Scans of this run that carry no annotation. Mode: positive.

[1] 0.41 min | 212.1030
pk 69.070 31; pk 70.065 126; pk 120.081 31; pk 125.071 294; pk 138.103 93; pk 153.066 46; pk 166.098 412; pk 184.108 49; pk 195.077 622; pk 212.103 999

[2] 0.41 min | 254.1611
pk 70.066 118; pk 98.061 93; pk 121.084 32; pk 125.071 117; pk 167.118 147; pk 194.129 85; pk 195.113 574; pk 237.135 41; pk 254.161 999

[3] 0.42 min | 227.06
pk 68.998 76; pk 135.044 212; pk 163.039 410; pk 165.055 117; pk 167.034 106; pk 181.050 572; pk 191.034 128; pk 209.045 999; pk 210.132 126

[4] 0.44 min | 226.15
pk 70.066 246; pk 84.081 151; pk 125.071 333; pk 154.074 67; pk 163.039 42; pk 165.055 51; pk 180.065 56; pk 181.133 52; pk 208.061 215; pk 209.045 46; pk 209.129 999

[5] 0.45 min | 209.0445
pk 68.998 127; pk 79.055 31; pk 91.055 21; pk 95.050 56; pk 107.050 60; pk 111.045 18; pk 121.029 40; pk 123.044 29; pk 135.044 227; pk 137.060 19; pk 163.039 444; pk 165.055 182; pk 167.034 117; pk 181.050 330; pk 191.034 308; pk 209.045 999

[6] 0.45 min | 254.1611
pk 70.066 103; pk 98.061 93; pk 125.071 111; pk 167.118 140; pk 194.129 85; pk 195.113 615; pk 237.135 47; pk 254.161 999

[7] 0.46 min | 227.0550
pk 68.998 71; pk 135.044 209; pk 163.039 430; pk 165.055 108; pk 167.034 106; pk 181.050 603; pk 191.034 161; pk 209.045 999

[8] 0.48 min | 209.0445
pk 68.998 131; pk 79.055 35; pk 95.050 51; pk 107.050 50; pk 121.029 47; pk 123.044 27; pk 135.044 257; pk 137.060 21; pk 163.039 473; pk 165.055 187; pk 167.034 117; pk 181.050 308; pk 191.034 296; pk 209.045 999

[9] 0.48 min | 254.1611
pk 70.066 103; pk 98.061 93; pk 125.071 118; pk 167.118 131; pk 194.129 66; pk 195.113 576; pk 237.135 38; pk 254.161 999

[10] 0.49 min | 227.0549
pk 68.998 73; pk 135.044 237; pk 163.039 414; pk 165.055 131; pk 167.034 110; pk 181.050 606; pk 191.034 180; pk 209.045 999

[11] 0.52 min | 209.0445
pk 68.998 131; pk 79.055 30; pk 95.050 51; pk 107.050 49; pk 121.029 43; pk 123.044 34; pk 135.044 242; pk 137.060 24; pk 163.039 477; pk 165.055 181; pk 167.034 121; pk 181.050 306; pk 191.034 320; pk 209.045 999

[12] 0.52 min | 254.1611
pk 70.066 108; pk 98.061 96; pk 116.071 27; pk 125.071 124; pk 167.118 131; pk 194.129 66; pk 195.113 583; pk 237.135 46; pk 254.161 999

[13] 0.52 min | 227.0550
pk 68.998 78; pk 135.044 227; pk 163.039 403; pk 165.055 132; pk 167.034 105; pk 181.050 620; pk 191.034 169; pk 209.045 999

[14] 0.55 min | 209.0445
pk 68.998 133; pk 79.055 30; pk 95.050 55; pk 107.050 51; pk 111.044 21; pk 121.029 43; pk 123.044 30; pk 135.044 203; pk 137.060 21; pk 163.039 436; pk 165.055 168; pk 167.034 109; pk 181.050 279; pk 191.034 297; pk 209.045 999

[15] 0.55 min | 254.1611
pk 70.066 97; pk 98.061 84; pk 116.071 25; pk 125.071 105; pk 167.118 106; pk 194.129 61; pk 195.113 583; pk 237.135 48; pk 254.161 999

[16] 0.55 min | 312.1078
pk 69.034 45; pk 70.066 38; pk 86.061 87; pk 87.045 124; pk 135.044 44; pk 163.039 153; pk 180.066 31; pk 190.050 51; pk 191.034 172; pk 192.066 43; pk 208.060 155; pk 209.045 85; pk 220.061 40; pk 230.082 42; pk 234.076 28; pk 248.092 104; pk 258.076 159; pk 276.087 635; pk 294.097 212; pk 312.108 999

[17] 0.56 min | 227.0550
pk 68.998 74; pk 135.044 199; pk 163.039 403; pk 165.055 102; pk 167.034 89; pk 181.050 616; pk 191.034 129; pk 209.045 999

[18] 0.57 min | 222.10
pk 130.065 65; pk 131.069 218; pk 132.045 71; pk 133.048 170; pk 158.060 51; pk 158.080 117; pk 159.064 359; pk 175.087 112; pk 176.090 999; pk 205.069 47

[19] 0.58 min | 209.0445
pk 68.998 135; pk 79.055 32; pk 91.055 21; pk 95.050 60; pk 107.050 56; pk 111.044 20; pk 121.029 38; pk 123.044 38; pk 135.044 234; pk 137.060 20; pk 163.039 432; pk 165.055 181; pk 167.034 103; pk 181.050 287; pk 191.034 278; pk 209.045 999

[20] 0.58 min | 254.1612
pk 70.066 142; pk 98.061 88; pk 116.071 73; pk 125.071 124; pk 167.118 131; pk 194.129 66; pk 195.113 606; pk 237.134 45; pk 254.161 999

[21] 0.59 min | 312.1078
pk 69.034 51; pk 70.066 34; pk 86.061 85; pk 87.045 128; pk 104.071 29; pk 135.044 37; pk 163.039 166; pk 180.066 30; pk 190.050 46; pk 191.034 145; pk 192.066 42; pk 208.060 161; pk 209.044 59; pk 213.122 28; pk 220.060 36; pk 230.081 36; pk 248.092 138; pk 258.076 144; pk 276.087 668; pk 294.097 191; pk 312.107 999

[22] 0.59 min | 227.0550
pk 68.998 84; pk 135.044 213; pk 163.039 380; pk 165.055 115; pk 167.034 104; pk 181.050 583; pk 191.034 124; pk 209.045 999

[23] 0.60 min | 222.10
pk 130.065 54; pk 131.069 228; pk 132.045 63; pk 133.048 157; pk 158.060 45; pk 158.080 106; pk 159.064 348; pk 175.087 110; pk 176.090 999

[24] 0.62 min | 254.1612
pk 70.066 129; pk 98.061 93; pk 116.071 51; pk 125.071 103; pk 167.118 135; pk 194.129 65; pk 195.113 619; pk 237.135 40; pk 254.161 999

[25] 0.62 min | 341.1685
pk 73.048 87; pk 91.058 229; pk 182.079 999; pk 268.980 53; pk 285.010 87

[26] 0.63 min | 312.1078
pk 69.034 38; pk 70.066 45; pk 86.061 87; pk 87.045 121; pk 104.071 30; pk 135.044 54; pk 163.039 140; pk 190.050 43; pk 191.034 174; pk 192.066 39; pk 208.061 148; pk 209.045 59; pk 220.060 33; pk 230.082 43; pk 248.092 136; pk 258.076 124; pk 276.087 595; pk 294.097 200; pk 312.107 999

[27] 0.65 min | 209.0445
pk 68.998 109; pk 70.066 35; pk 79.055 27; pk 91.055 20; pk 95.050 42; pk 107.050 51; pk 111.045 17; pk 121.029 31; pk 123.044 27; pk 135.044 194; pk 137.060 17; pk 163.039 376; pk 165.055 149; pk 167.034 105; pk 181.050 251; pk 181.097 20; pk 191.034 206; pk 203.938 37; pk 209.045 999

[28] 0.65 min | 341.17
pk 73.048 149; pk 91.058 427; pk 182.079 999; pk 268.979 140; pk 285.009 142

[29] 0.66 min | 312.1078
pk 69.034 38; pk 86.061 73; pk 87.045 108; pk 135.044 39; pk 163.039 129; pk 180.066 31; pk 190.050 45; pk 191.034 164; pk 192.065 41; pk 208.060 157; pk 209.045 65; pk 220.060 37; pk 230.082 52; pk 248.092 124; pk 258.076 163; pk 276.087 639; pk 294.097 211; pk 312.108 999

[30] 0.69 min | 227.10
pk 70.066 999; pk 84.045 547; pk 116.071 367; pk 135.044 63; pk 163.039 110; pk 181.050 156; pk 181.097 472; pk 209.045 285; pk 209.092 863; pk 227.103 239

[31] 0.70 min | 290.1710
pk 60.045 58; pk 69.071 80; pk 70.066 75; pk 74.061 67; pk 86.097 999; pk 120.066 111; pk 128.107 41; pk 143.118 241; pk 159.076 192; pk 171.113 186; pk 173.129 465; pk 177.087 66; pk 187.144 201; pk 201.123 185; pk 215.139 93; pk 272.160 231

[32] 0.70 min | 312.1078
pk 69.034 37; pk 70.066 71; pk 86.061 69; pk 87.045 140; pk 135.044 40; pk 147.044 38; pk 163.039 121; pk 190.050 50; pk 191.034 161; pk 192.065 59; pk 208.060 139; pk 209.045 36; pk 213.124 45; pk 230.081 44; pk 248.091 114; pk 258.076 157; pk 276.087 611; pk 294.098 215; pk 312.108 999

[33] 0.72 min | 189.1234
pk 86.097 999; pk 132.102 683; pk 143.118 489; pk 189.124 57

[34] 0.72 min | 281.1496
pk 55.055 61; pk 72.082 999; pk 73.048 180; pk 91.058 267; pk 136.076 308; pk 165.055 42; pk 182.081 193; pk 223.027 53; pk 225.043 112; pk 266.999 529; pk 281.150 157

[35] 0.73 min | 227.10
pk 70.066 999; pk 84.045 552; pk 116.071 429; pk 125.071 41; pk 163.039 43; pk 181.050 65; pk 181.097 477; pk 209.046 106; pk 209.092 866; pk 227.103 260

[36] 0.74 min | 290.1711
pk 60.045 64; pk 69.071 70; pk 70.066 93; pk 74.061 69; pk 86.097 999; pk 120.066 131; pk 143.118 192; pk 159.077 199; pk 171.113 167; pk 173.129 516; pk 177.087 74; pk 181.098 61; pk 187.144 129; pk 201.123 216; pk 215.139 52; pk 245.095 41; pk 272.161 195; pk 290.172 53

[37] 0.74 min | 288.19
pk 69.071 82; pk 70.066 99; pk 72.082 699; pk 86.097 999; pk 171.149 188; pk 175.108 174; pk 185.165 537; pk 199.144 144; pk 213.160 428

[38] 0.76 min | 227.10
pk 70.066 999; pk 84.045 664; pk 116.071 636; pk 163.039 56; pk 181.050 77; pk 181.097 471; pk 203.938 42; pk 209.045 144; pk 209.092 734; pk 227.103 386

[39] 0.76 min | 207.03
pk 68.998 112; pk 137.023 164; pk 161.023 59; pk 165.018 510; pk 179.034 973; pk 207.029 999

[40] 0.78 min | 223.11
pk 66.084 62; pk 73.047 203; pk 91.058 151; pk 120.081 432; pk 191.001 49; pk 207.032 176; pk 209.012 999

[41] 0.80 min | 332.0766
pk 86.097 58; pk 124.040 999; pk 135.044 128; pk 163.039 236; pk 167.034 47; pk 181.050 179; pk 191.033 47; pk 209.045 273; pk 332.076 592

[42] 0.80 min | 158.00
pk 78.998 153; pk 97.008 494; pk 106.992 274; pk 125.003 999; pk 139.018 52

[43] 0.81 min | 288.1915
pk 55.055 45; pk 69.071 66; pk 70.066 120; pk 72.082 627; pk 86.097 999; pk 175.120 56; pk 185.165 727; pk 189.124 118; pk 213.160 452

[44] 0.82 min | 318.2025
pk 55.055 51; pk 72.082 626; pk 86.097 999; pk 185.165 655; pk 201.123 146; pk 213.160 653; pk 229.118 102; pk 300.192 63; pk 318.204 86

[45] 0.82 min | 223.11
pk 73.048 203; pk 91.058 153; pk 120.081 390; pk 191.002 55; pk 192.981 41; pk 207.032 183; pk 209.012 999

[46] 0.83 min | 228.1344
pk 69.071 52; pk 70.066 43; pk 84.081 43; pk 85.040 164; pk 86.097 61; pk 96.081 47; pk 113.035 57; pk 113.108 191; pk 141.102 338; pk 169.097 202; pk 211.108 999

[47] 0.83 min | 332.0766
pk 86.097 59; pk 124.040 999; pk 135.044 132; pk 163.039 238; pk 165.055 47; pk 181.049 188; pk 191.034 52; pk 209.045 274; pk 332.077 663

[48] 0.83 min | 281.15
pk 72.082 197; pk 73.048 261; pk 91.054 81; pk 91.058 344; pk 119.049 128; pk 136.076 999; pk 223.028 80; pk 225.043 153; pk 227.023 49; pk 229.002 49; pk 266.999 823; pk 281.150 198

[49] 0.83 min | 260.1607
pk 69.071 51; pk 84.082 54; pk 86.097 999; pk 90.056 45; pk 143.118 130; pk 147.077 96; pk 171.113 186; pk 260.160 58

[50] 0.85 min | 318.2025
pk 72.082 534; pk 86.097 999; pk 185.165 656; pk 201.123 216; pk 213.160 491; pk 229.118 160; pk 300.192 40; pk 318.201 44

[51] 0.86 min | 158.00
pk 78.998 137; pk 97.008 511; pk 106.992 275; pk 125.003 999; pk 139.018 50

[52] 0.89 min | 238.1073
pk 55.935 24; pk 70.066 87; pk 85.029 37; pk 95.050 48; pk 105.070 176; pk 120.081 49; pk 121.085 82; pk 127.039 38; pk 133.065 82; pk 137.060 25; pk 138.055 82; pk 151.075 70; pk 154.086 47; pk 161.059 64; pk 179.070 276; pk 180.065 90; pk 192.102 21; pk 214.923 31; pk 220.097 116; pk 221.081 354; pk 238.107 999

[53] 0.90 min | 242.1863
pk 69.071 48; pk 84.081 215; pk 85.040 100; pk 86.097 210; pk 112.076 83; pk 113.108 100; pk 129.102 48; pk 141.102 160; pk 152.144 55; pk 197.165 120; pk 225.160 896; pk 242.186 999

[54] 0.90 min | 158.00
pk 78.998 142; pk 97.008 484; pk 106.992 272; pk 125.003 999; pk 139.018 48

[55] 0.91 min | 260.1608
pk 65.939 52; pk 84.081 56; pk 86.097 999; pk 90.056 48; pk 101.071 57; pk 132.102 49; pk 143.118 82; pk 147.076 108; pk 171.113 172; pk 260.159 43

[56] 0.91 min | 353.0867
pk 55.030 44; pk 137.024 43; pk 161.060 70; pk 163.039 61; pk 165.018 65; pk 179.034 62; pk 189.056 76; pk 203.034 59; pk 207.029 340; pk 209.045 833; pk 219.029 77; pk 219.065 192; pk 229.049 55; pk 231.031 60; pk 245.044 999; pk 257.045 83; pk 259.064 46; pk 275.055 247; pk 287.056 434; pk 317.065 183; pk 335.077 100; pk 353.090 59

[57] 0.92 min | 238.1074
pk 70.066 87; pk 85.029 36; pk 95.050 47; pk 105.070 145; pk 110.060 19; pk 121.085 29; pk 123.044 21; pk 127.039 39; pk 133.065 75; pk 137.060 19; pk 138.055 74; pk 139.039 18; pk 151.075 71; pk 154.086 48; pk 161.060 61; pk 163.039 19; pk 179.070 266; pk 180.066 95; pk 214.923 21; pk 220.097 119; pk 221.081 360; pk 238.107 999

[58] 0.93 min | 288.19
pk 55.055 100; pk 70.066 55; pk 72.082 832; pk 86.097 999; pk 175.106 69; pk 185.165 874; pk 189.123 154; pk 213.160 525

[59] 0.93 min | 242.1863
pk 84.081 197; pk 85.040 99; pk 86.097 159; pk 112.076 69; pk 113.108 117; pk 129.103 50; pk 141.102 138; pk 152.143 53; pk 197.165 107; pk 225.160 878; pk 242.186 999

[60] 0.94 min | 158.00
pk 78.998 145; pk 97.008 483; pk 106.992 274; pk 125.003 999; pk 139.018 48

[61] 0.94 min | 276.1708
pk 60.045 92; pk 70.066 68; pk 84.081 248; pk 86.097 187; pk 91.055 351; pk 112.076 53; pk 113.035 41; pk 117.066 48; pk 120.081 283; pk 129.103 62; pk 130.065 59; pk 132.102 123; pk 145.061 66; pk 175.086 123; pk 186.128 41; pk 189.124 66; pk 203.082 42; pk 231.149 117; pk 259.144 769; pk 276.171 999

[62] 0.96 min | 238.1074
pk 70.066 96; pk 85.029 25; pk 95.050 41; pk 105.070 172; pk 110.060 20; pk 121.029 21; pk 121.085 22; pk 123.044 19; pk 127.039 30; pk 133.065 83; pk 138.055 85; pk 149.116 26; pk 151.075 59; pk 154.086 49; pk 161.060 56; pk 163.039 17; pk 176.127 32; pk 179.070 275; pk 180.066 90; pk 220.097 122; pk 221.081 376; pk 238.107 999

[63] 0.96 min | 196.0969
pk 70.066 82; pk 85.029 153; pk 95.050 60; pk 123.081 85; pk 130.982 61; pk 138.055 95; pk 139.039 55; pk 151.075 266; pk 154.086 126; pk 178.086 48; pk 179.070 927; pk 196.097 999

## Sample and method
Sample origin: Penicillium brevicompactum
Instrument: Q Exactive Plus
Preparation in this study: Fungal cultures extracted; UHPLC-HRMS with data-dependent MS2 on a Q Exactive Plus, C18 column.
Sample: method: UHPLC-HRMS ddMS2 C18 Q Exactive Plus
Project: environmental fungi dataset 01
